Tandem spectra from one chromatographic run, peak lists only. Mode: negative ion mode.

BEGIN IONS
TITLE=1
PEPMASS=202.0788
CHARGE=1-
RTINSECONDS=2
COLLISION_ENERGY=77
46.5740 80
54.1329 100
58.4220 85
58.7790 97
60.8029 96
115.8465 91
130.8772 90
137.8541 85
163.6264 95
197.4029 92
END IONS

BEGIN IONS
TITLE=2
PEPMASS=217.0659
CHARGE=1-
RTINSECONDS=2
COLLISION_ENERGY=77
48.5498 8
60.7770 6
66.5839 7
74.4299 7
104.9254 8
106.2374 7
143.3773 7
198.1463 9
208.5758 9
217.0659 100
END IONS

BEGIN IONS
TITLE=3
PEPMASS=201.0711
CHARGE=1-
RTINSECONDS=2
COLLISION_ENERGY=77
46.3329 94
58.9497 100
61.1165 85
61.6603 84
74.4422 88
92.0806 92
92.1373 81
110.2042 89
154.6040 95
184.4003 86
END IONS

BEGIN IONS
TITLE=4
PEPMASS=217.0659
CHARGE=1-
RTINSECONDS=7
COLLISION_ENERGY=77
51.6477 7
60.4458 7
64.2185 7
82.7030 8
101.6380 7
125.0998 7
139.0440 8
172.2803 7
198.6452 7
217.0660 100
END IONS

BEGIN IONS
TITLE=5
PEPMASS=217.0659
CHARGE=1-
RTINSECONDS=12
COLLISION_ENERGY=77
50.9124 6
78.0564 7
83.8786 7
159.1022 6
217.0658 100
END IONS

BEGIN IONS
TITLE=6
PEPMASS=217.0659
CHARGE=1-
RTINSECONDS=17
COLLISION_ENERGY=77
94.0835 9
117.1545 8
205.1088 9
209.0932 9
217.0660 100
END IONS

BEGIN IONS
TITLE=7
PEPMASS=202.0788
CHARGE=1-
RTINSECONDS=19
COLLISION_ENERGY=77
72.0762 99
72.9632 95
81.8781 100
84.9057 98
END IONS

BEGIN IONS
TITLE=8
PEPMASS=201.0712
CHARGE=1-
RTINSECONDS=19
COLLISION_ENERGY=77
51.6242 82
72.8795 84
88.8902 83
89.5107 83
110.7760 93
124.0476 96
191.6271 100
END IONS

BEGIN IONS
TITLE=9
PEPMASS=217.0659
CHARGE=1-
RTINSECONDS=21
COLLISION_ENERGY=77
58.9944 6
59.9504 6
60.9861 7
217.0662 100
END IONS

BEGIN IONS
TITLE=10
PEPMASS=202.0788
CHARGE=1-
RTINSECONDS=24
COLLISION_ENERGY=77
63.3519 100
75.4205 86
82.4920 83
84.7005 94
100.7613 86
101.7855 86
118.2257 84
121.6998 87
138.7677 94
194.0837 97
END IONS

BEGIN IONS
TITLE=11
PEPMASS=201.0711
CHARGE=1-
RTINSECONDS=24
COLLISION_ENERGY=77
106.9973 77
125.0068 77
126.9244 96
196.1965 100
END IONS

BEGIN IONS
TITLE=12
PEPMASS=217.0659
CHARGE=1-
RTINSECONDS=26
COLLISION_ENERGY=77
58.4503 8
70.8547 8
70.8571 9
89.0954 8
98.6353 8
123.6449 9
148.2199 8
192.5537 8
203.3450 8
217.0660 100
END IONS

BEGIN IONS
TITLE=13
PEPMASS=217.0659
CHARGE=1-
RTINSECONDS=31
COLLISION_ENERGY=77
49.8459 7
60.3530 7
61.7681 7
74.5489 8
86.2887 7
101.3631 7
135.7391 7
153.0114 7
217.0659 100
END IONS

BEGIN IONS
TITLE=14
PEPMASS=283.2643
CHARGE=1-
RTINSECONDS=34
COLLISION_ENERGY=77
79.9574 1
283.2643 100
END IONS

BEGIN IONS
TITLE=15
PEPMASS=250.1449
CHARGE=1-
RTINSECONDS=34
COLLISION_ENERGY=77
79.9574 1
96.9601 1
170.0611 1
206.1634 2
250.1448 100
END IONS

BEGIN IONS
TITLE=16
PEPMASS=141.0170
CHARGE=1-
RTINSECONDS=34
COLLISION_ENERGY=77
59.0139 100
END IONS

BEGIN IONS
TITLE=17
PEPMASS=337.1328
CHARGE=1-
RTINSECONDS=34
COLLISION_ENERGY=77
59.0139 15
79.9574 30
80.9652 100
96.9601 3
119.0502 5
183.0124 3
254.9068 7
255.2331 76
297.1528 4
337.1330 7
END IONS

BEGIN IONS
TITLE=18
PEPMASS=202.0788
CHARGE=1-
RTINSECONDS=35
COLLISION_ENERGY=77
79.9575 10
93.0348 4
96.9604 5
117.9289 3
121.0296 19
123.0453 100
147.0450 2
169.1674 2
172.9918 5
175.0400 3
END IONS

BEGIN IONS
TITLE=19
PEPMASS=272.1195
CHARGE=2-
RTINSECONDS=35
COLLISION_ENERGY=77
79.9574 27
95.9524 9
96.9602 100
122.9760 2
152.9865 22
272.1196 33
391.2522 13
392.2557 3
447.2787 4
449.2941 1
END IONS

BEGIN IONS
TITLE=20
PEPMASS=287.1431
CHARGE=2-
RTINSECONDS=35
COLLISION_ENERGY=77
79.9574 25
95.9524 4
96.9602 100
152.9866 2
287.1431 57
477.3257 17
478.3291 4
END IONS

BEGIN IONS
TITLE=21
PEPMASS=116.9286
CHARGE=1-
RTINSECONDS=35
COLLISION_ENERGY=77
59.0139 1
73.0295 1
99.9259 30
100.9260 1
116.9287 100
END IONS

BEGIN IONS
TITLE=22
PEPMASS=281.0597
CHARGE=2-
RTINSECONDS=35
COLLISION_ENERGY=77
79.9574 46
95.9523 4
96.9602 100
98.9559 9
241.0813 11
241.5832 2
281.0597 45
463.3095 2
464.3136 9
482.1617 5
END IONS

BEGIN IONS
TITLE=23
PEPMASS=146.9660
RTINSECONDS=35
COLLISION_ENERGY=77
45.9935 4
61.9884 100
146.9662 1
END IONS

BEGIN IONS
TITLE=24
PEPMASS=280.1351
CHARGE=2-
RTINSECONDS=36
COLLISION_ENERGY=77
79.9574 26
95.9524 4
96.9602 100
152.9864 2
280.1352 48
463.3101 15
464.3134 4
END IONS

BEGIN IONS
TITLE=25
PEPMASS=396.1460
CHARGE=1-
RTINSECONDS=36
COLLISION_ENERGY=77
61.9884 16
79.9574 19
96.9601 4
119.0504 7
183.0121 5
254.9066 4
295.1377 2
298.1567 2
311.1689 100
312.1721 2
END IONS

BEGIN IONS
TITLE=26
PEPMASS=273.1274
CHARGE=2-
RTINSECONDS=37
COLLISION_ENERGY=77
79.9574 22
95.9524 3
96.9601 100
152.9867 1
273.1274 51
449.2943 17
450.2978 4
END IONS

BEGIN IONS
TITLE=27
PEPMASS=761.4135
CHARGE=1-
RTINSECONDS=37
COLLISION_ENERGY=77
232.1342 56
233.1383 19
234.1403 17
489.7000 16
505.9099 20
508.2828 100
509.2848 51
510.2872 56
511.2913 58
525.2797 31
END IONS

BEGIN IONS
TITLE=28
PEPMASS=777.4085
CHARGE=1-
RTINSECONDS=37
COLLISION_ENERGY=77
96.9602 17
137.0278 12
146.9665 15
204.1397 20
455.2501 11
524.2765 100
525.2809 49
526.2830 54
527.2833 57
714.4065 24
END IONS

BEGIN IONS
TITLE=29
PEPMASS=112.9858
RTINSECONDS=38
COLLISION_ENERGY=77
40.0192 1
41.0033 100
68.9958 56
84.9931 29
112.9884 53
END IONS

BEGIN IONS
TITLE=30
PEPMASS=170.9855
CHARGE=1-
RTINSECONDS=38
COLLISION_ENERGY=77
126.9958 100
170.9855 74
END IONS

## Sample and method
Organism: Mus musculus
Mass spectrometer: Thermo orbitrap exploris 240
Run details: material: differentiated brown adipocytes; treatment: unlabeled BCAA; genotype: control (empty vector); chromatography: HILIC; ACQUITY UPLC BEH Amide (100 × 2.1mm, 1.7um)
Data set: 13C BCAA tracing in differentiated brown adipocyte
